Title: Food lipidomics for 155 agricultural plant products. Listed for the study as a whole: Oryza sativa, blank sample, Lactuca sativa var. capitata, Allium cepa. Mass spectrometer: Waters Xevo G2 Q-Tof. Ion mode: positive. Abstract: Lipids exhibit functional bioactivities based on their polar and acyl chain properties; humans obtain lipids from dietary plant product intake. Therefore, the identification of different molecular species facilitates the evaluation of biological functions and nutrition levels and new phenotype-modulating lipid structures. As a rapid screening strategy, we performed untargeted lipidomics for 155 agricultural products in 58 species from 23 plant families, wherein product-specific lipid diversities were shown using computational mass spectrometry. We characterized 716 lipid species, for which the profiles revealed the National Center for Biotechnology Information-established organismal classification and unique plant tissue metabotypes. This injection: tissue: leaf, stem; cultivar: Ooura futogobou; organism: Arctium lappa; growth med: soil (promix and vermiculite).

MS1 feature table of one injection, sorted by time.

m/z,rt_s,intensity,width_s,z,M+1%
1462.9548,394,1.4e3,5,-,-
592.5622,394,1.3e3,6,-,-
784.5813,394,9.0e2,10,1,38
635.5733,394,8.5e2,7,-,-
593.5679,394,8.3e2,10,-,-
578.5515,394,7.5e2,7,-,-
568.4246,394,7.3e2,9,-,-
620.5628,394,6.7e2,7,-,-
874.5730,394,6.1e2,6,-,-
894.5711,394,5.0e2,4,-,-
607.5885,396,8.5e2,7,-,-
872.6853,396,7.5e2,12,-,-
1052.8616,396,4.3e2,6,-,-
579.5475,396,3.2e2,4,-,-
907.5293,396,3.2e2,7,-,-
575.5520,396,3.0e2,4,-,-
1077.8387,397,4.2e2,4,-,-
689.6219,397,4.1e2,5,-,-
1033.8171,397,3.8e2,6,-,-
885.5479,397,3.3e2,4,-,-
884.7181,398,9.2e2,11,1,60
780.5499,398,8.9e2,10,-,-
190.9599,398,7.0e2,54,-,-
554.5310,398,5.7e2,9,-,-
170.1349,398,5.0e2,10,-,-
544.5371,398,4.4e2,5,-,-
823.6663,398,3.9e2,6,-,-
508.4775,398,3.7e2,7,-,-
1463.9730,398,1.1e3,6,-,-
712.4886,398,9.1e2,14,-,-
760.5765,398,7.4e2,16,-,-
580.5655,398,5.9e2,16,-,-
765.6097,398,4.9e2,6,-,-
892.5536,398,4.1e2,4,-,-
1445.9709,398,3.4e2,7,-,-
886.5564,398,3.4e2,9,-,-
569.4427,398,3.1e2,6,-,-
535.4244,399,1.3e3,3,-,-
893.5519,399,1.3e3,7,-,-
714.5061,399,1.1e3,7,-,-
872.7231,399,6.5e2,6,-,-
1058.8129,399,6.2e2,5,-,-
783.5789,399,6.1e2,6,-,-
169.1344,399,4.9e2,7,-,-
786.5819,399,4.5e2,11,-,-
536.4448,399,3.8e2,3,-,-
708.6855,399,3.0e2,7,-,-
147.9284,400,6.5e2,5,-,-
557.4879,400,6.0e2,12,-,-
888.7605,400,4.6e2,7,-,-
886.6939,400,4.1e2,4,-,-
892.5366,400,3.9e2,7,-,-
1446.9504,400,3.7e2,5,-,-
865.6832,400,3.4e2,3,-,-
594.5715,401,9.4e2,13,-,-
873.7086,401,6.6e2,3,-,-
740.7046,401,6.4e2,4,-,-
884.7050,401,5.8e2,3,-,-
574.5261,401,4.6e2,5,-,-
690.5305,401,4.1e2,5,-,-
1059.8313,401,3.2e2,9,-,-
723.6372,401,3.2e2,6,-,-
279.1619,401,3.0e2,9,-,-
910.7427,401,3.0e2,4,-,-
886.7383,401,1.3e3,6,-,-
1026.8284,401,1.2e3,6,-,-
928.7697,401,1.1e3,7,1,67
1027.8110,401,9.0e2,3,-,-
554.5543,401,6.2e2,3,-,-
593.5440,401,3.2e2,8,-,-
409.3801,402,1.1e3,6,-,-
691.4862,402,4.6e2,4,-,-
568.4166,402,3.4e2,3,-,-
699.6578,402,3.7e2,5,-,-
698.6444,403,7.5e2,4,-,-
887.7470,403,6.1e2,7,-,-
783.5561,403,5.9e2,4,-,-
697.4789,403,5.3e2,3,-,-
593.4595,403,5.2e2,5,-,-
673.4685,403,4.0e2,10,-,-
1468.9238,403,3.9e2,3,-,-
623.5831,403,3.6e2,5,1,58
885.5624,403,3.4e2,8,-,-
908.0150,403,3.3e2,6,-,-
908.5028,403,3.0e2,5,-,-
557.4993,403,5.0e2,8,-,-
721.6533,403,3.2e2,7,-,-
507.4859,404,6.0e2,5,-,-
873.7344,404,5.7e2,5,-,-
594.5822,405,1.1e3,9,-,-
871.6874,405,6.1e2,4,-,-
907.5259,405,4.5e2,5,-,-
183.1473,405,3.9e2,13,-,-
558.5024,405,3.1e2,12,-,-
783.5864,406,5.0e2,3,-,-
781.5362,406,4.9e2,10,-,-
596.5927,406,4.5e2,3,-,-
850.6226,406,4.3e2,5,-,-
1038.8814,406,4.1e2,5,-,-
914.7856,406,3.4e2,3,-,-
894.5362,406,8.4e2,9,-,-
759.6043,406,6.2e2,2,-,-
566.5529,406,5.1e2,6,-,-
716.5146,406,4.6e2,7,-,-
715.5098,406,4.6e2,19,-,-
756.5656,406,4.6e2,8,-,-
425.3697,406,4.5e2,5,-,-
171.1525,406,3.3e2,4,-,-
169.1379,406,3.0e2,5,-,-
782.5672,407,1.4e3,27,-,-
580.4565,407,7.1e2,8,-,-
593.4815,407,4.3e2,2,-,-
695.4542,407,3.4e2,4,-,-
547.5011,407,1.1e3,8,-,-
780.5606,407,9.0e2,16,1,40
760.5932,407,8.1e2,4,-,-
688.4895,407,4.1e2,6,-,-
787.6363,407,3.8e2,4,-,-
537.4395,407,3.4e2,4,-,-
554.4408,408,8.4e2,7,-,-
786.5969,408,3.4e2,12,-,-
562.5274,408,1.1e3,6,1,30
581.4636,408,9.6e2,4,-,-
855.5170,408,8.0e2,5,-,-
857.4922,408,5.1e2,6,-,-
1055.8594,408,4.0e2,5,-,-
1467.0001,408,3.9e2,3,-,-
713.4908,408,3.5e2,3,-,-
716.5269,408,3.4e2,9,-,-
468.5131,408,3.1e2,4,-,-
857.5154,409,8.8e2,4,-,-
892.5311,409,8.2e2,6,-,-
910.7529,409,5.7e2,5,-,-
538.5151,409,4.0e2,2,-,-
695.4651,409,3.9e2,6,-,-
549.5267,409,3.6e2,6,-,-
700.6603,409,8.1e2,4,-,-
1057.7811,409,4.5e2,6,1,72
894.5349,410,9.2e2,9,-,-
552.4288,410,7.3e2,4,-,-
1469.9401,410,3.2e2,3,-,-
1053.8314,411,8.3e2,3,-,-
594.5727,411,7.4e2,5,-,-
907.2474,411,7.6e2,7,-,-
898.7199,411,7.6e2,7,1,64
972.5280,411,4.3e2,7,-,-
709.6501,411,3.4e2,6,-,-
710.4770,411,2.9e2,8,-,-
681.6156,412,8.8e2,6,1,42
784.5847,412,7.3e2,15,-,-
651.6086,412,7.2e2,4,-,-
781.5521,412,6.8e2,4,-,-
171.1499,412,4.9e2,3,-,-
1467.9903,412,4.6e2,2,-,-
279.1606,412,3.3e2,6,-,-
391.2845,412,1.4e3,27,-,-
906.2535,412,1.1e3,3,1,64
908.2645,412,8.5e2,4,-,-
651.6177,412,7.3e2,4,-,-
901.5329,412,7.0e2,2,-,-
898.7393,412,6.7e2,3,-,-
1463.0335,412,3.3e2,5,-,-
1079.8527,412,3.2e2,4,-,-
892.5525,412,3.2e2,3,-,-
778.5341,412,3.2e2,8,-,-
893.5619,413,1.0e3,5,-,-
188.9613,413,7.8e2,3,-,-
715.4993,413,6.7e2,3,1,44
1448.9661,413,5.7e2,5,-,-
691.5205,413,5.3e2,6,-,-
884.7159,413,3.9e2,5,-,-
792.5620,413,3.6e2,3,-,-
766.6250,413,3.4e2,3,-,-
895.5671,413,2.8e2,5,-,-
870.7010,413,9.2e2,9,-,-
580.5664,413,4.5e2,3,-,-
697.4816,413,3.4e2,6,-,-
893.5396,414,1.2e3,18,-,-
973.5332,414,4.7e2,4,-,-
589.5532,414,4.6e2,5,-,-
886.7296,414,4.4e2,4,-,-
296.2585,414,3.1e2,4,-,-
813.6515,414,3.1e2,4,-,-
1446.9353,414,2.9e2,5,-,-
922.6883,415,1.0e3,4,1,78
1447.9613,415,8.2e2,11,-,-
812.6587,415,5.9e2,4,-,-
485.7603,415,5.3e2,5,-,-
874.7315,415,3.7e2,7,-,-
873.7008,415,3.5e2,6,-,-
598.5811,415,3.5e2,4,-,-
722.6986,415,1.3e3,5,1,52
537.5131,415,7.3e2,2,-,-
902.0397,415,6.0e2,4,1,60
574.5542,415,4.4e2,4,-,-
510.5157,415,4.0e2,3,-,-
970.5176,415,3.8e2,5,-,-
511.5195,415,3.7e2,4,-,-
723.7183,415,3.3e2,3,-,-
813.6344,415,3.0e2,3,-,-
